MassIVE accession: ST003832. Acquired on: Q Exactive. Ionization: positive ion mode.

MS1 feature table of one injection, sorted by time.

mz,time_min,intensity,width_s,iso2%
202.090,4.58,8.7e4,39,-
598.200,4.58,6.6e4,15,-
398.150,4.60,1.4e5,21,-
167.084,4.60,8.7e4,6,-
577.176,4.63,2.7e5,28,-
155.056,4.63,2.1e5,40,-
587.201,4.63,1.8e5,30,-
176.071,4.63,1.7e5,48,-
177.120,4.63,1.0e5,22,-
445.039,4.63,8.6e4,12,-
313.143,4.63,8.3e4,127,-
237.169,4.63,6.8e4,75,-
394.097,4.63,6.6e4,18,-
88.076,4.65,3.1e5,43,-
375.072,4.65,9.9e4,46,-
443.059,4.65,8.4e4,76,-
290.095,4.65,7.6e4,18,-
343.048,4.65,6.8e4,10,-
332.133,4.65,6.7e4,24,-
412.112,4.68,7.3e4,28,-
527.201,4.70,1.4e5,54,-
477.066,4.70,9.3e4,24,-
242.100,4.70,8.1e4,25,-
221.170,4.70,8.0e4,9,-
393.083,4.70,7.9e4,36,-
520.187,4.70,7.2e4,19,-
428.089,4.70,6.8e4,22,-
378.083,4.73,3.3e5,39,-
436.108,4.73,1.9e5,33,-
202.035,4.73,1.8e5,69,-
334.093,4.73,8.1e4,22,-
270.148,4.73,8.1e4,22,-
237.196,4.73,6.8e4,15,-
262.092,4.73,6.7e4,16,-
582.205,4.73,5.4e4,16,-
282.118,4.75,3.5e5,63,-
224.076,4.75,2.4e5,75,-
205.051,4.75,1.8e5,39,-
423.129,4.75,1.8e5,34,-
145.030,4.75,1.5e5,54,-
